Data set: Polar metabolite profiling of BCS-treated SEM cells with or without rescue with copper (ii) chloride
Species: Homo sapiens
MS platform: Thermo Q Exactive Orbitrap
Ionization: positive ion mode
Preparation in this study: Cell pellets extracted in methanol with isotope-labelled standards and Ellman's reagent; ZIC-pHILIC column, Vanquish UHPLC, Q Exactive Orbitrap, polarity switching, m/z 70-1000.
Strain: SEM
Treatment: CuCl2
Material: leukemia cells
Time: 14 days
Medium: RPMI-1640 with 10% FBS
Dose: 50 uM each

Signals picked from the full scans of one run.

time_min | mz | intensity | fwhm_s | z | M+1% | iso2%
3.18 | 142.050 | 8.4e4 | 12 | - | - | -
3.21 | 172.060 | 4.5e5 | 13 | - | - | -
3.21 | 267.047 | 1.0e5 | 12 | - | - | -
3.21 | 499.882 | 9.9e4 | 25 | - | - | -
3.21 | 141.102 | 9.6e4 | 16 | - | - | -
3.21 | 455.178 | 9.5e4 | 34 | - | - | -
3.23 | 156.066 | 7.4e5 | 18 | - | - | -
3.23 | 250.093 | 1.2e5 | 15 | - | - | -
3.23 | 157.170 | 1.2e5 | 42 | - | - | -
3.23 | 168.011 | 7.5e4 | 15 | - | - | -
3.23 | 372.317 | 6.6e4 | 16 | - | - | -
3.26 | 761.986 | 1.7e5 | 24 | - | - | -
3.26 | 674.959 | 1.4e5 | 9 | - | - | -
3.26 | 212.103 | 1.3e5 | 15 | - | - | -
3.26 | 395.994 | 8.7e4 | 31 | - | - | -
3.26 | 631.025 | 8.7e4 | 13 | - | - | -
3.28 | 104.071 | 7.4e5 | 89 | - | - | -
3.28 | 498.879 | 5.0e5 | 40 | - | - | -
3.28 | 257.066 | 2.6e5 | 18 | - | - | -
3.28 | 146.081 | 2.2e5 | 24 | - | - | -
3.28 | 90.091 | 1.9e5 | 107 | - | - | -
3.28 | 204.123 | 1.6e5 | 44 | - | - | -
3.28 | 148.097 | 1.4e5 | 24 | - | - | -
3.28 | 140.082 | 1.4e5 | 22 | - | - | -
3.28 | 323.101 | 1.0e5 | 9 | - | - | -
3.28 | 286.248 | 9.7e4 | 60 | - | - | -
3.28 | 354.335 | 9.5e4 | 61 | - | - | -
3.28 | 457.303 | 9.0e4 | 39 | - | - | -
3.28 | 428.383 | 8.5e4 | 49 | - | - | -
3.28 | 127.075 | 7.7e4 | 18 | - | - | -
3.28 | 181.086 | 7.0e4 | 15 | - | - | -
3.31 | 136.087 | 7.2e5 | 28 | - | - | -
3.31 | 97.076 | 4.5e5 | 13 | - | - | -
3.31 | 215.102 | 4.1e5 | 19 | - | - | -
3.31 | 199.108 | 2.5e5 | 27 | - | - | -
3.31 | 472.914 | 1.8e5 | 19 | - | - | -
3.31 | 188.128 | 1.8e5 | 89 | - | - | -
3.31 | 173.092 | 1.4e5 | 37 | - | - | -
3.31 | 282.206 | 1.3e5 | 16 | - | - | -
3.31 | 302.243 | 1.1e5 | 34 | - | - | -
3.31 | 171.065 | 1.1e5 | 15 | - | - | -
3.31 | 370.167 | 1.1e5 | 16 | - | - | -
3.31 | 189.123 | 9.5e4 | 34 | - | - | -
3.33 | 187.071 | 2.6e5 | 22 | - | - | -
3.33 | 189.066 | 1.6e5 | 36 | - | - | -
3.33 | 663.021 | 1.3e5 | 21 | - | - | -
3.33 | 89.115 | 1.0e5 | 61 | - | - | -
3.33 | 215.139 | 9.4e4 | 33 | - | - | -
3.33 | 257.149 | 6.9e4 | 25 | - | - | -
3.36 | 126.055 | 4.9e5 | 28 | - | - | -
3.36 | 183.076 | 3.4e5 | 28 | - | - | -
3.36 | 229.154 | 1.1e5 | 40 | - | - | -
3.36 | 240.086 | 1.1e5 | 19 | - | - | -
3.36 | 368.090 | 1.0e5 | 19 | - | - | -
3.36 | 200.128 | 7.3e4 | 6 | - | - | -
3.36 | 193.061 | 7.3e4 | 9 | - | - | -
3.38 | 170.045 | 3.5e5 | 22 | - | - | -
3.38 | 162.076 | 3.2e5 | 25 | - | - | -
3.38 | 383.216 | 2.3e5 | 72 | - | - | -
3.38 | 272.060 | 1.9e5 | 10 | - | - | -
3.38 | 120.056 | 1.5e5 | 92 | - | - | -
3.38 | 219.076 | 1.4e5 | 10 | - | - | -
3.38 | 253.082 | 1.0e5 | 31 | - | - | -
3.38 | 195.138 | 9.3e4 | 27 | - | - | -
3.38 | 664.016 | 9.1e4 | 9 | - | - | -
3.38 | 261.242 | 8.8e4 | 31 | - | - | -
3.38 | 328.011 | 7.7e4 | 10 | - | - | -
3.41 | 255.050 | 6.6e5 | 32 | 1 | 17 | -
3.41 | 139.087 | 2.2e5 | 23 | - | - | -
3.41 | 533.018 | 1.6e5 | 26 | - | - | -
3.41 | 187.108 | 1.6e5 | 19 | - | - | -
3.41 | 250.988 | 1.4e5 | 83 | - | - | -
3.41 | 926.820 | 1.2e5 | 18 | - | - | -
3.41 | 117.070 | 1.1e5 | 130 | - | - | -
3.41 | 627.925 | 1.1e5 | 13 | - | - | -
3.41 | 224.055 | 1.1e5 | 31 | - | - | -
3.41 | 229.082 | 9.5e4 | 36 | - | - | -
3.41 | 226.159 | 9.3e4 | 61 | - | - | -
3.41 | 171.048 | 8.5e4 | 45 | - | - | -
3.41 | 329.153 | 6.6e4 | 51 | - | - | -
3.43 | 315.174 | 3.1e5 | 100 | - | - | -
3.43 | 896.844 | 2.5e5 | 19 | 1 | 35 | -
3.43 | 483.907 | 2.2e5 | 38 | - | - | -
3.43 | 255.097 | 1.8e5 | 21 | - | - | -
3.43 | 97.652 | 1.7e5 | 12 | - | - | -
3.43 | 500.875 | 1.5e5 | 31 | - | - | -
3.43 | 130.050 | 1.2e5 | 35 | - | - | -
3.43 | 163.148 | 8.9e4 | 51 | - | - | -
3.43 | 252.159 | 8.4e4 | 52 | - | - | -
3.43 | 811.599 | 6.5e4 | 6 | - | - | -
3.45 | 662.018 | 4.3e5 | 26 | - | - | -
3.45 | 347.144 | 2.7e5 | 18 | - | - | -
3.45 | 528.911 | 1.1e5 | 16 | - | - | -
3.45 | 435.218 | 1.0e5 | 24 | - | - | -
3.45 | 142.050 | 9.9e4 | 12 | - | - | -
3.45 | 294.205 | 9.7e4 | 44 | - | - | -
3.45 | 298.127 | 9.3e4 | 13 | - | - | -
3.48 | 894.846 | 7.7e5 | 18 | - | - | -
3.48 | 186.076 | 3.9e5 | 36 | - | - | -
3.48 | 245.065 | 2.4e5 | 26 | - | - | -
3.48 | 900.855 | 2.3e5 | 21 | - | - | -
3.48 | 190.107 | 1.9e5 | 98 | - | - | -
3.48 | 251.000 | 1.7e5 | 185 | - | - | -
3.48 | 529.014 | 1.5e5 | 10 | - | - | -
3.48 | 199.060 | 1.4e5 | 37 | - | - | -
3.48 | 266.113 | 9.9e4 | 18 | - | - | -
3.48 | 287.221 | 7.1e4 | 15 | - | - | -
3.50 | 599.056 | 7.1e5 | 26 | 1 | 29 | -
3.50 | 207.074 | 4.6e5 | 15 | - | - | -
3.50 | 153.066 | 3.9e5 | 25 | - | - | -
3.50 | 721.502 | 3.8e5 | 130 | - | - | -
3.50 | 239.175 | 3.7e5 | 18 | - | - | -
3.50 | 474.009 | 2.6e5 | 29 | - | - | -
3.50 | 139.050 | 2.2e5 | 26 | - | - | -
3.50 | 438.219 | 2.1e5 | 81 | - | - | -
3.50 | 120.068 | 2.0e5 | 13 | - | - | -
3.50 | 121.076 | 1.8e5 | 20 | - | - | -
3.50 | 445.382 | 1.6e5 | 96 | - | - | -
3.50 | 134.081 | 1.6e5 | 20 | - | - | -
3.50 | 913.845 | 1.3e5 | 22 | - | - | -
3.50 | 228.232 | 1.1e5 | 72 | - | - | -
3.50 | 196.126 | 9.6e4 | 12 | - | - | -
3.50 | 191.143 | 9.0e4 | 26 | - | - | -
3.50 | 198.113 | 8.2e4 | 15 | - | - | -
3.50 | 166.050 | 7.9e4 | 21 | - | - | -
3.53 | 111.055 | 5.7e5 | 15 | - | - | -
3.53 | 906.892 | 2.6e5 | 23 | 1 | 83 | -
3.53 | 186.089 | 2.5e5 | 16 | - | - | -
3.53 | 254.108 | 2.0e5 | 92 | - | - | -
3.53 | 97.101 | 1.9e5 | 16 | - | - | -
3.53 | 336.325 | 1.8e5 | 89 | - | - | -
3.53 | 214.071 | 1.4e5 | 57 | - | - | -
3.53 | 301.089 | 1.3e5 | 92 | - | - | -
3.53 | 330.336 | 1.1e5 | 58 | - | - | -
3.53 | 534.011 | 1.0e5 | 16 | - | - | -
3.55 | 532.015 | 6.9e5 | 23 | - | - | -
3.55 | 225.039 | 3.9e5 | 28 | - | - | -
3.55 | 502.243 | 2.7e5 | 42 | 1 | 31 | -
3.55 | 97.652 | 2.6e5 | 10 | - | - | -
3.55 | 895.848 | 2.5e5 | 19 | - | - | -
3.55 | 134.060 | 2.1e5 | 13 | - | - | -
3.55 | 459.993 | 1.9e5 | 31 | - | - | -
3.55 | 475.987 | 1.7e5 | 22 | - | - | -
3.55 | 254.084 | 1.6e5 | 56 | - | - | -
3.55 | 315.070 | 1.6e5 | 31 | - | - | -
3.55 | 192.138 | 1.3e5 | 118 | - | - | -
3.55 | 121.040 | 1.3e5 | 18 | - | - | -
3.55 | 211.140 | 1.3e5 | 16 | - | - | -
3.55 | 290.269 | 1.2e5 | 82 | - | - | -
3.55 | 356.167 | 1.1e5 | 112 | - | - | -
3.55 | 161.107 | 1.1e5 | 28 | - | - | -
3.55 | 525.952 | 9.7e4 | 15 | - | - | -
3.55 | 484.253 | 9.5e4 | 63 | - | - | -
3.55 | 114.055 | 9.2e4 | 23 | - | - | -
3.55 | 235.169 | 9.1e4 | 34 | - | - | -
3.58 | 131.034 | 6.0e5 | 12 | - | - | -
3.58 | 523.955 | 5.4e5 | 25 | - | - | -
3.58 | 172.116 | 2.4e5 | 65 | - | - | -
3.58 | 448.231 | 1.9e5 | 48 | - | - | -
3.58 | 232.081 | 1.8e5 | 29 | - | - | -
3.58 | 269.065 | 1.6e5 | 23 | - | - | -
3.58 | 282.115 | 1.5e5 | 42 | - | - | -
3.58 | 502.004 | 1.3e5 | 23 | - | - | -
3.58 | 434.333 | 1.2e5 | 112 | - | - | -
3.58 | 169.061 | 1.2e5 | 35 | - | - | -
3.58 | 219.097 | 1.2e5 | 16 | - | - | -
3.58 | 132.066 | 1.1e5 | 32 | - | - | -
3.58 | 223.071 | 9.6e4 | 9 | - | - | -
3.58 | 279.093 | 9.2e4 | 43 | - | - | -
3.58 | 211.088 | 9.1e4 | 7 | - | - | -
3.58 | 133.101 | 8.8e4 | 18 | - | - | -
3.58 | 235.153 | 8.8e4 | 12 | - | - | -
3.60 | 905.890 | 6.6e5 | 25 | - | - | -
3.60 | 146.118 | 3.6e5 | 19 | - | - | -
3.60 | 385.048 | 2.2e5 | 13 | - | - | -
3.60 | 120.068 | 2.0e5 | 7 | - | - | -
3.60 | 125.107 | 1.8e5 | 22 | - | - | -
3.60 | 160.097 | 1.7e5 | 95 | - | - | -
3.60 | 245.194 | 1.5e5 | 68 | - | - | -
3.60 | 218.074 | 1.2e5 | 29 | - | - | -
3.60 | 441.270 | 1.1e5 | 31 | - | - | -
3.60 | 204.087 | 1.1e5 | 39 | - | - | -
3.60 | 327.077 | 1.0e5 | 117 | - | - | -
3.60 | 537.192 | 9.5e4 | 25 | - | - | -
3.63 | 251.082 | 2.5e5 | 23 | - | - | -
3.63 | 484.900 | 2.3e5 | 34 | - | - | -
3.63 | 536.166 | 2.1e5 | 121 | - | - | -
3.63 | 350.156 | 1.4e5 | 137 | - | - | -
3.63 | 124.039 | 1.3e5 | 60 | - | - | -
3.63 | 419.111 | 1.2e5 | 73 | - | - | -
3.63 | 312.126 | 1.2e5 | 127 | - | - | -
3.63 | 286.098 | 1.2e5 | 60 | - | - | -
3.63 | 227.128 | 8.6e4 | 10 | - | - | -
3.63 | 175.054 | 8.4e4 | 12 | - | - | -
3.63 | 279.058 | 8.2e4 | 9 | - | - | -
3.63 | 163.148 | 8.0e4 | 22 | - | - | -
3.63 | 161.096 | 7.9e4 | 16 | - | - | -
3.63 | 159.157 | 7.6e4 | 16 | - | - | -
3.65 | 169.049 | 5.7e5 | 22 | - | - | -
3.65 | 270.103 | 4.9e5 | 130 | - | - | -
3.65 | 238.090 | 2.0e5 | 85 | - | - | -
3.65 | 143.034 | 1.8e5 | 32 | - | - | -
3.65 | 203.103 | 1.8e5 | 28 | - | - | -
3.65 | 422.976 | 1.6e5 | 44 | - | - | -
3.65 | 235.007 | 1.4e5 | 9 | - | - | -
3.65 | 169.097 | 1.3e5 | 32 | - | - | -
3.65 | 167.034 | 1.3e5 | 137 | - | - | -
3.65 | 271.095 | 1.2e5 | 29 | - | - | -
3.65 | 165.066 | 1.1e5 | 15 | - | - | -
3.65 | 202.071 | 1.1e5 | 70 | - | - | -
3.65 | 314.146 | 1.1e5 | 163 | - | - | -
3.67 | 270.315 | 4.6e5 | 29 | 1 | 24 | -
3.67 | 150.055 | 4.0e5 | 16 | - | - | -
3.67 | 283.078 | 3.0e5 | 159 | - | - | -
3.67 | 441.435 | 2.0e5 | 25 | - | - | -
3.67 | 450.584 | 1.7e5 | 7 | - | - | -
3.67 | 326.105 | 1.3e5 | 95 | - | - | -
3.67 | 610.179 | 1.3e5 | 31 | - | - | -
3.67 | 450.967 | 1.2e5 | 20 | - | - | -
3.67 | 168.069 | 1.1e5 | 70 | - | - | -
3.67 | 421.322 | 1.0e5 | 12 | - | - | -
3.67 | 375.091 | 9.9e4 | 17 | - | - | -
3.67 | 228.123 | 9.7e4 | 15 | - | - | -
3.67 | 200.128 | 9.0e4 | 15 | - | - | -
3.70 | 381.019 | 5.3e5 | 22 | - | - | -
3.70 | 95.060 | 3.9e5 | 16 | - | - | -
3.70 | 195.076 | 3.1e5 | 20 | - | - | -
3.70 | 116.071 | 2.3e5 | 32 | - | - | -
3.70 | 442.911 | 1.5e5 | 39 | - | - | -
3.70 | 194.085 | 1.5e5 | 45 | - | - | -
3.70 | 228.232 | 1.5e5 | 17 | - | - | -
3.70 | 481.941 | 1.5e5 | 35 | - | - | -
3.70 | 386.162 | 1.1e5 | 88 | - | - | -
3.70 | 368.089 | 9.5e4 | 10 | - | - | -
3.70 | 113.107 | 7.5e4 | 16 | - | - | -
3.72 | 213.087 | 7.0e5 | 26 | - | - | -
3.72 | 258.080 | 5.3e5 | 57 | 1 | 21 | -
3.72 | 216.086 | 2.9e5 | 28 | - | - | -
3.72 | 488.007 | 2.2e5 | 23 | - | - | -
3.72 | 226.074 | 1.9e5 | 15 | - | - | -
3.72 | 174.076 | 1.8e5 | 25 | - | - | -
3.72 | 188.092 | 1.7e5 | 84 | - | - | -
3.72 | 524.958 | 1.2e5 | 26 | - | - | -
3.72 | 595.956 | 1.2e5 | 7 | - | - | -
3.72 | 130.123 | 1.0e5 | 13 | - | - | -
3.75 | 445.935 | 5.2e5 | 66 | - | - | -
3.75 | 412.935 | 4.0e5 | 63 | 1 | 27 | -
3.75 | 480.948 | 3.2e5 | 35 | - | - | -
3.75 | 446.027 | 2.7e5 | 13 | - | - | -
3.75 | 128.090 | 1.6e5 | 19 | - | - | -
3.75 | 311.179 | 1.3e5 | 28 | - | - | -
3.75 | 295.210 | 1.2e5 | 41 | - | - | -
3.75 | 270.116 | 1.2e5 | 28 | - | - | -
3.77 | 428.950 | 3.3e5 | 48 | 1 | 22 | -
3.77 | 267.084 | 1.7e5 | 47 | - | - | -
3.77 | 449.336 | 1.5e5 | 126 | - | - | -
3.77 | 377.144 | 1.2e5 | 16 | - | - | -
3.77 | 136.076 | 1.0e5 | 36 | - | - | -
3.77 | 71.085 | 7.5e4 | 9 | - | - | -
3.80 | 111.493 | 2.9e5 | 77 | - | - | -
3.80 | 219.057 | 2.4e5 | 63 | - | - | -
3.80 | 81.045 | 2.1e5 | 17 | - | - | -
3.80 | 229.082 | 1.1e5 | 23 | - | - | -
3.80 | 484.254 | 1.0e5 | 36 | - | - | -
3.80 | 427.165 | 9.3e4 | 7 | - | - | -
3.80 | 428.382 | 8.7e4 | 9 | - | - | -
3.80 | 382.023 | 8.6e4 | 16 | - | - | -
3.80 | 257.149 | 8.5e4 | 15 | - | - | -
3.80 | 90.547 | 8.4e4 | 6 | - | - | -
3.80 | 256.039 | 7.9e4 | 10 | - | - | -
3.80 | 223.064 | 6.2e4 | 20 | - | - | -
3.82 | 345.081 | 1.4e5 | 22 | - | - | -
3.82 | 233.174 | 1.3e5 | 51 | - | - | -
3.82 | 388.340 | 1.1e5 | 36 | - | - | -
3.82 | 91.054 | 7.9e4 | 26 | - | - | -
3.82 | 126.091 | 7.4e4 | 23 | - | - | -
3.82 | 230.139 | 6.8e4 | 16 | - | - | -
3.84 | 231.097 | 5.1e5 | 31 | - | - | -
3.84 | 201.039 | 9.9e4 | 16 | - | - | -
3.84 | 537.167 | 9.8e4 | 28 | - | - | -
3.87 | 489.001 | 1.6e5 | 54 | - | - | -
3.87 | 230.066 | 9.6e4 | 39 | - | - | -
3.87 | 170.093 | 8.6e4 | 39 | - | - | -
3.89 | 449.980 | 3.3e5 | 54 | - | - | -
3.89 | 181.090 | 1.2e5 | 26 | - | - | -
3.89 | 830.901 | 1.0e5 | 17 | - | - | -
3.89 | 154.050 | 1.0e5 | 26 | - | - | -
3.89 | 90.547 | 9.8e4 | 9 | - | - | -
3.89 | 205.191 | 7.8e4 | 26 | - | - | -
3.92 | 445.926 | 2.8e5 | 67 | - | - | -
3.92 | 493.980 | 1.0e5 | 16 | - | - | -
3.92 | 185.117 | 9.5e4 | 16 | - | - | -
3.92 | 154.086 | 9.3e4 | 7 | - | - | -
3.92 | 159.113 | 8.7e4 | 22 | - | - | -
3.92 | 230.175 | 8.1e4 | 22 | - | - | -
3.92 | 235.153 | 7.9e4 | 10 | - | - | -
3.92 | 130.050 | 7.9e4 | 12 | - | - | -
3.92 | 245.113 | 7.9e4 | 13 | - | - | -
3.92 | 90.108 | 7.5e4 | 13 | - | - | -
3.92 | 202.144 | 6.7e4 | 10 | - | - | -
3.94 | 237.039 | 3.6e5 | 13 | - | - | -
3.94 | 272.076 | 2.1e5 | 13 | - | - | -
3.94 | 215.055 | 1.6e5 | 25 | - | - | -
3.94 | 113.023 | 1.5e5 | 16 | - | - | -
3.94 | 242.284 | 9.7e4 | 20 | - | - | -
3.94 | 158.117 | 8.2e4 | 6 | - | - | -
3.94 | 298.110 | 6.7e4 | 15 | - | - | -
3.97 | 290.269 | 1.2e5 | 42 | - | - | -
3.97 | 151.086 | 9.3e4 | 39 | - | - | -
3.99 | 90.547 | 1.1e5 | 6 | - | - | -
3.99 | 254.066 | 1.1e5 | 7 | - | - | -
3.99 | 73.065 | 9.2e4 | 23 | - | - | -
4.01 | 176.092 | 1.9e5 | 16 | - | - | -
4.01 | 330.007 | 1.4e5 | 103 | - | - | -
4.01 | 445.908 | 1.3e5 | 12 | - | - | -
4.01 | 316.176 | 9.7e4 | 35 | - | - | -
4.01 | 462.144 | 9.5e4 | 20 | - | - | -
4.01 | 195.138 | 8.8e4 | 23 | - | - | -
4.01 | 245.194 | 8.6e4 | 29 | - | - | -
4.01 | 181.122 | 7.9e4 | 22 | - | - | -
4.04 | 150.112 | 3.6e5 | 13 | - | - | -
4.04 | 396.959 | 2.7e5 | 64 | - | - | -
4.04 | 285.071 | 1.2e5 | 57 | - | - | -
4.04 | 365.206 | 1.2e5 | 111 | - | - | -
4.04 | 234.091 | 1.1e5 | 35 | - | - | -
4.04 | 396.162 | 9.5e4 | 22 | - | - | -
4.04 | 102.055 | 8.8e4 | 10 | - | - | -
4.04 | 93.549 | 6.9e4 | 15 | - | - | -
4.06 | 411.943 | 5.5e5 | 63 | - | - | -
4.06 | 446.018 | 4.7e5 | 64 | - | - | -
4.06 | 354.335 | 1.1e5 | 39 | - | - | -
4.06 | 684.197 | 9.9e4 | 16 | - | - | -
4.06 | 90.218 | 8.4e4 | 20 | - | - | -
4.06 | 160.097 | 7.9e4 | 12 | - | - | -
4.06 | 131.085 | 7.3e4 | 19 | - | - | -
4.09 | 363.106 | 1.9e5 | 17 | - | - | -
4.09 | 90.108 | 1.8e5 | 10 | - | - | -
4.09 | 173.064 | 1.7e5 | 19 | - | - | -
4.09 | 362.156 | 1.5e5 | 143 | - | - | -
4.09 | 98.984 | 1.1e5 | 124 | - | - | -
4.09 | 141.091 | 1.0e5 | 70 | - | - | -
4.09 | 169.122 | 9.9e4 | 28 | - | - | -
4.09 | 522.253 | 8.4e4 | 15 | - | - | -
4.11 | 102.128 | 8.3e5 | 23 | - | - | -
4.11 | 403.303 | 1.4e5 | 64 | - | - | -
4.11 | 257.113 | 1.1e5 | 28 | - | - | -
4.11 | 191.068 | 1.0e5 | 25 | - | - | -
4.11 | 189.123 | 9.6e4 | 12 | - | - | -
4.11 | 329.152 | 7.4e4 | 15 | - | - | -
4.14 | 127.112 | 7.2e4 | 29 | - | - | -
4.14 | 378.169 | 7.1e4 | 19 | - | - | -
4.14 | 113.107 | 7.0e4 | 20 | - | - | -
4.14 | 818.925 | 6.7e4 | 20 | - | - | -
4.14 | 401.985 | 6.5e4 | 16 | - | - | -
4.14 | 87.104 | 6.1e4 | 7 | - | - | -
4.16 | 844.941 | 1.7e5 | 50 | - | - | -
4.16 | 381.169 | 1.7e5 | 82 | - | - | -
4.16 | 403.118 | 1.6e5 | 89 | - | - | -
4.16 | 569.171 | 1.5e5 | 42 | - | - | -
4.16 | 287.221 | 1.1e5 | 67 | - | - | -
4.16 | 213.123 | 1.1e5 | 36 | - | - | -
4.16 | 198.149 | 8.9e4 | 22 | - | - | -
4.16 | 350.986 | 8.8e4 | 19 | - | - | -
4.16 | 421.322 | 8.4e4 | 6 | - | - | -
4.16 | 279.180 | 8.3e4 | 19 | - | - | -
4.16 | 169.133 | 8.0e4 | 28 | - | - | -
4.18 | 842.944 | 6.9e5 | 48 | - | - | -
4.18 | 446.027 | 1.8e5 | 10 | - | - | -
4.18 | 335.105 | 1.7e5 | 23 | - | - | -
4.18 | 199.071 | 1.0e5 | 33 | - | - | -
4.18 | 293.174 | 8.8e4 | 12 | - | - | -
4.18 | 163.148 | 7.8e4 | 22 | - | - | -
4.18 | 180.065 | 7.5e4 | 16 | - | - | -
4.18 | 254.175 | 7.4e4 | 19 | - | - | -
4.21 | 450.971 | 1.8e5 | 13 | - | - | -
4.21 | 259.081 | 1.1e5 | 15 | - | - | -
4.21 | 279.093 | 1.0e5 | 20 | - | - | -
4.21 | 179.064 | 9.0e4 | 25 | - | - | -
4.21 | 109.101 | 8.2e4 | 19 | - | - | -
4.23 | 215.066 | 1.2e5 | 50 | - | - | -
4.23 | 215.139 | 9.6e4 | 19 | - | - | -
4.23 | 212.955 | 8.1e4 | 15 | - | - | -
4.23 | 196.126 | 7.0e4 | 22 | - | - | -
4.26 | 215.102 | 3.7e5 | 42 | - | - | -
4.26 | 90.108 | 2.5e5 | 10 | - | - | -
4.26 | 184.097 | 1.8e5 | 82 | - | - | -
4.26 | 441.442 | 1.8e5 | 48 | - | - | -
4.26 | 418.123 | 1.6e5 | 26 | - | - | -
4.26 | 161.038 | 1.5e5 | 10 | - | - | -
4.26 | 197.128 | 1.1e5 | 22 | - | - | -
4.26 | 234.149 | 1.1e5 | 52 | - | - | -
4.26 | 293.195 | 1.0e5 | 63 | - | - | -
4.26 | 137.071 | 9.8e4 | 13 | - | - | -
4.26 | 135.080 | 7.2e4 | 16 | - | - | -
4.26 | 107.070 | 7.1e4 | 7 | - | - | -
4.28 | 141.066 | 7.4e5 | 10 | - | - | -
4.28 | 162.076 | 3.5e5 | 28 | - | - | -
4.28 | 335.005 | 2.2e5 | 12 | - | - | -
4.28 | 452.321 | 1.6e5 | 149 | - | - | -
4.28 | 164.082 | 1.2e5 | 9 | - | - | -
